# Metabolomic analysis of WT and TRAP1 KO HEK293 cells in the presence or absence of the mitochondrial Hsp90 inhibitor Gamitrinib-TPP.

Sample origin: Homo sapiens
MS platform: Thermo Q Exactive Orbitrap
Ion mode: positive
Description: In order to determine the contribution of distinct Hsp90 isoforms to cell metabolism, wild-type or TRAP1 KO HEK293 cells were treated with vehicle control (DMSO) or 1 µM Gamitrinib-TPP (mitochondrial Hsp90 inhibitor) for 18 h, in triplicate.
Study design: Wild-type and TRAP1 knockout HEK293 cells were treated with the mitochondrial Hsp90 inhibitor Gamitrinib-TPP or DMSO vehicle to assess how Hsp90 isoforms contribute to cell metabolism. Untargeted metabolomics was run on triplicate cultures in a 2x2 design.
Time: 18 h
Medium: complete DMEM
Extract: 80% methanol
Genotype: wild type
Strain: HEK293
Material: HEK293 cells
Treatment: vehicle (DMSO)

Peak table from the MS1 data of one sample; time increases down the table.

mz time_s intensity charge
454.023 626 4.4e4 -
92.059 626 4.2e4 -
347.037 626 4.1e4 -
172.116 626 3.8e4 -
272.017 626 3.8e4 -
170.989 626 3.4e4 -
207.088 626 3.2e4 -
199.180 626 3.1e4 -
90.058 626 2.9e4 -
304.175 626 2.8e4 -
245.080 628 2.1e5 -
404.020 628 1.7e5 -
196.073 628 1.2e5 -
463.979 628 7.4e4 -
138.091 628 6.6e4 -
447.984 628 5.2e4 -
126.074 628 4.4e4 -
108.056 628 4.3e4 -
237.196 628 4.2e4 -
171.982 628 4.0e4 -
426.002 628 3.8e4 -
207.078 628 3.6e4 -
146.019 628 3.6e4 -
279.005 628 3.4e4 -
128.953 628 3.3e4 -
223.058 628 3.2e4 -
158.118 628 3.1e4 -
274.274 628 3.0e4 -
127.050 628 3.0e4 -
186.034 628 2.9e4 -
316.982 629 2.4e5 -
382.038 629 2.1e5 -
211.012 629 1.9e5 -
215.070 629 1.1e5 -
136.076 629 8.8e4 -
163.071 629 4.5e4 -
257.023 629 4.0e4 -
108.068 629 3.4e4 -
112.087 629 3.0e4 -
117.102 629 2.9e4 -
151.054 629 2.5e4 -
610.184 629 2.4e4 -
495.109 630 8.3e4 -
169.134 630 4.6e4 -
365.203 630 4.6e4 -
588.993 630 4.2e4 -
529.035 630 3.5e4 -
147.169 630 3.5e4 -
166.107 630 3.2e4 -
72.081 630 2.8e4 -
178.123 630 2.7e4 -
741.087 630 2.3e4 -
202.123 630 1.9e4 -
507.053 631 1.1e5 -
567.012 631 7.6e4 -
234.054 631 7.2e4 -
779.063 631 6.4e4 -
131.163 631 5.3e4 -
159.168 631 5.2e4 -
116.107 631 5.2e4 -
126.030 631 4.7e4 -
422.010 631 3.9e4 -
246.022 631 3.4e4 -
224.088 631 3.1e4 -
142.086 631 2.8e4 -
131.118 631 2.7e4 -
182.081 631 2.6e4 -
170.117 631 2.6e4 -
819.037 631 2.6e4 -
428.088 631 2.5e4 -
465.099 631 2.4e4 -
108.011 633 1.1e5 -
189.123 633 5.5e4 -
172.169 633 5.5e4 -
180.159 633 5.1e4 -
360.055 633 4.3e4 -
759.078 633 3.7e4 -
457.971 633 3.6e4 -
414.007 633 3.5e4 -
129.021 633 3.2e4 -
242.284 633 2.7e4 -
100.039 633 2.3e4 -
485.071 634 2.1e5 -
267.107 634 2.0e5 -
610.085 634 1.5e5 -
757.082 634 1.4e5 -
126.028 634 1.3e5 -
188.004 634 1.2e5 -
170.092 634 1.2e5 -
304.161 634 1.1e5 -
839.022 634 9.7e4 -
670.044 634 9.7e4 -
230.044 634 8.8e4 -
190.107 634 8.6e4 -
76.039 634 7.4e4 -
195.123 634 5.5e4 -
92.016 635 2.5e5 -
376.051 635 2.5e5 -
273.018 635 2.4e5 -
106.086 635 1.9e5 -
648.061 635 1.9e5 -
585.555 635 1.4e5 -
626.080 635 1.4e5 -
150.000 635 1.3e5 -
246.097 635 1.1e5 -
145.044 635 9.0e4 -
308.091 635 8.8e4 -
607.537 635 8.8e4 -
596.544 635 8.1e4 -
111.026 635 8.0e4 -
189.030 636 2.6e5 -
234.097 636 2.5e5 -
545.030 636 2.4e5 -
127.019 636 1.6e5 -
130.029 636 1.6e5 -
184.073 636 1.4e5 -
194.009 636 1.3e5 -
659.052 636 1.3e5 -
518.092 636 1.1e5 -
239.139 636 1.1e5 -
718.023 636 9.7e4 -
360.149 637 2.5e5 -
147.028 637 2.5e5 -
88.112 637 2.0e5 -
501.066 637 2.0e5 -
295.000 637 2.0e5 -
781.084 637 1.4e5 -
75.031 637 1.4e5 -
553.058 637 1.4e5 -
400.029 637 1.3e5 -
194.085 637 1.1e5 -
196.007 637 7.7e4 -
198.011 639 1.7e5 -
79.228 639 5.6e4 -
783.080 640 2.4e5 -
716.062 640 2.2e5 -
554.055 640 1.7e5 -
710.069 640 1.6e5 -
133.057 640 1.1e5 -
79.450 640 5.5e4 -
785.077 641 2.4e5 -
794.130 641 2.2e5 -
448.050 641 2.2e5 -
391.053 641 2.1e5 -
817.039 641 2.0e5 -
287.044 641 1.7e5 -
173.081 641 1.7e5 -
130.089 641 1.7e5 -
501.052 641 9.2e4 -
85.028 641 7.0e4 -
283.050 641 5.5e4 -
450.047 641 5.4e4 -
320.074 642 2.5e5 -
552.059 642 2.2e5 -
497.059 642 2.2e5 -
721.054 642 2.1e5 -
296.116 642 1.9e5 -
787.075 642 1.8e5 -
647.134 642 1.8e5 -
310.113 642 1.7e5 -
285.047 642 1.7e5 -
566.083 642 1.7e5 -
442.059 642 1.0e5 -
393.050 643 2.0e5 -
397.106 643 8.6e4 -
79.006 643 6.8e4 -
102.079 643 5.5e4 -
441.997 644 2.2e5 -
74.023 644 1.9e5 -
79.450 644 5.0e4 -
499.056 646 2.4e5 -
316.982 646 2.3e5 -
122.096 646 1.9e5 -
128.107 646 1.7e5 -
332.956 646 9.7e4 -
660.063 646 6.2e4 -
463.051 647 2.5e5 -
440.142 647 2.3e5 -
167.021 647 2.1e5 -
485.033 647 1.6e5 -
190.119 647 1.3e5 -
484.106 648 2.3e5 -
477.161 648 1.6e5 -
440.129 648 9.0e4 -
193.058 649 2.4e5 -
375.065 649 2.3e5 -
462.124 649 1.6e5 -
331.092 649 1.4e5 -
337.097 650 1.9e5 -
354.011 650 1.7e5 -
716.025 650 1.1e5 -
483.179 650 6.7e4 -
130.029 650 6.5e4 -
353.073 650 5.1e4 -
72.044 650 4.9e4 -
316.100 650 4.5e4 -
294.118 651 2.6e5 -
147.117 651 1.6e5 -
166.098 651 1.5e5 -
315.115 653 2.1e5 -
505.161 653 2.1e5 -
331.101 653 1.7e5 -
273.108 654 1.9e5 -
214.091 654 1.9e5 -
128.071 654 1.6e5 -
190.107 654 1.0e5 -
289.049 654 9.3e4 -
148.061 654 8.9e4 -
82.945 654 8.4e4 -
144.065 654 8.1e4 -
80.948 655 2.1e5 -
248.999 655 2.0e5 -
87.044 655 1.4e5 -
323.094 655 1.4e5 -
87.055 655 1.3e5 -
194.085 655 1.3e5 -
247.035 655 1.0e5 -
198.087 655 8.4e4 -
231.097 655 7.1e4 -
250.051 656 1.8e5 -
306.062 656 1.7e5 -
103.087 656 1.7e5 -
147.056 656 1.6e5 -
340.111 656 1.5e5 -
101.060 656 1.3e5 -
171.017 656 1.2e5 -
192.998 656 1.1e5 -
214.021 656 1.0e5 -
154.016 656 9.9e4 -
513.127 656 9.0e4 -
72.081 656 8.6e4 -
234.983 656 6.4e4 -
145.097 656 6.1e4 -
208.013 656 6.0e4 -
306.958 656 5.9e4 -
213.142 656 5.7e4 -
159.169 656 5.5e4 -
274.089 657 1.3e5 -
118.061 657 1.2e5 -
304.096 657 1.2e5 -
182.032 657 1.0e5 -
136.076 657 9.2e4 -
413.102 657 9.1e4 -
854.148 657 8.2e4 -
147.095 657 7.7e4 -
142.123 657 6.8e4 -
96.922 657 6.3e4 -
228.196 657 5.7e4 -
142.948 657 5.6e4 -
94.065 657 5.1e4 -
139.050 657 5.0e4 -
94.053 657 5.0e4 -
264.090 657 4.8e4 -
491.145 657 4.5e4 -
123.092 657 3.8e4 -
499.163 658 8.1e4 -
152.070 658 6.4e4 -
521.144 658 5.9e4 -
121.974 658 4.0e4 -
168.123 658 3.1e4 -
162.076 660 2.4e5 -
184.073 660 2.4e5 -
175.119 660 2.2e5 -
166.086 660 2.1e5 -
140.002 660 2.1e5 -
110.027 660 2.0e5 -
99.055 660 1.4e5 -
166.054 660 1.3e5 -
122.081 660 1.3e5 -
156.083 660 1.1e5 -
143.049 660 1.1e5 -
165.114 660 1.1e5 -
146.093 660 1.0e5 -
112.087 660 1.0e5 -
141.066 660 1.0e5 -
121.069 660 1.0e5 -
140.081 660 9.9e4 -
97.076 660 9.3e4 -
156.070 660 8.8e4 -
204.123 660 8.4e4 -
142.061 660 8.2e4 -
127.050 660 7.8e4 -
168.076 660 7.5e4 -
106.086 660 7.4e4 -
146.082 660 7.3e4 -
75.055 660 6.6e4 -
89.071 660 6.0e4 -
127.087 660 5.8e4 -
138.055 660 5.7e4 -
112.051 660 5.5e4 -
133.105 660 5.3e4 -
174.087 660 5.2e4 -
167.082 660 4.8e4 -
144.102 660 4.7e4 -
134.058 660 4.5e4 -
125.107 660 4.2e4 -
124.024 660 4.2e4 -
158.117 660 3.9e4 -
478.107 660 3.8e4 -
168.067 660 3.8e4 -
82.052 660 3.5e4 -
166.107 660 3.5e4 -
141.102 660 3.4e4 -
241.049 661 8.5e4 -
332.562 661 6.8e4 -
253.111 661 4.2e4 -
170.118 661 3.9e4 -
327.008 661 3.4e4 -
708.080 662 1.5e5 -
246.079 662 1.3e5 -
333.177 662 9.4e4 -
485.147 662 4.7e4 -
328.043 662 3.6e4 -
290.064 662 3.5e4 -
252.144 662 3.0e4 -
160.097 662 2.6e4 -
202.090 662 2.5e4 -
96.064 662 2.3e4 -
434.088 662 2.3e4 -
73.789 663 1.5e5 -
230.186 663 9.2e4 -
435.085 663 6.8e4 -
661.215 663 6.7e4 -
227.102 663 5.9e4 -
391.193 663 5.5e4 -
142.086 663 5.1e4 -
500.162 663 4.8e4 -
150.091 663 4.6e4 -
276.166 663 4.2e4 -
143.082 663 3.8e4 -
329.005 663 3.7e4 -
237.196 663 3.4e4 -
457.067 663 3.3e4 -
507.129 663 2.7e4 -
178.123 663 2.6e4 -
157.134 663 2.1e4 -
320.218 665 1.3e5 -
172.060 665 6.8e4 -
73.788 665 6.3e4 -
266.123 665 6.3e4 -
411.052 665 5.6e4 -
169.134 665 5.4e4 -
211.069 665 5.2e4 -
77.281 665 4.2e4 -
667.124 665 3.8e4 -
207.088 665 3.8e4 -
683.197 665 3.7e4 -
135.102 665 3.6e4 -
790.071 665 3.6e4 -
233.113 665 3.5e4 -
764.075 665 3.4e4 -
244.191 665 3.3e4 -
73.901 665 2.9e4 -
833.164 665 2.7e4 -
76.232 665 2.3e4 -
639.233 666 1.4e5 1
189.087 666 1.1e5 -
127.073 666 9.5e4 -
542.199 666 8.3e4 -
369.067 666 8.1e4 -
150.076 666 6.3e4 -
363.187 666 4.5e4 -
994.218 666 4.4e4 -
120.056 666 3.8e4 -
320.091 666 3.6e4 -
159.113 666 3.5e4 -
724.083 666 2.9e4 -
82.776 666 2.8e4 -
151.087 666 2.7e4 -
157.097 666 2.4e4 -
113.046 666 2.1e4 -
183.062 667 8.9e4 -
287.121 667 5.7e4 -
248.160 667 4.6e4 -
309.105 667 4.6e4 -
480.117 667 4.1e4 -
70.065 667 3.9e4 -
365.137 667 3.8e4 -
409.088 667 3.2e4 -
79.990 667 2.9e4 -
269.111 667 2.8e4 -
373.322 667 2.6e4 -
111.066 667 2.3e4 -
164.070 667 1.9e4 -
150.055 667 1.8e4 -
198.168 668 3.0e4 -
108.068 668 2.9e4 -
361.100 668 2.7e4 -
329.041 668 2.6e4 -
318.065 668 2.1e4 -
186.185 668 1.9e4 -
225.072 670 8.7e4 -
156.071 670 6.9e4 -
479.246 670 3.2e4 -
155.081 670 2.9e4 -
210.088 670 2.7e4 -
172.072 670 2.6e4 -
188.040 670 2.3e4 -
133.086 670 2.1e4 -
224.128 670 2.0e4 -
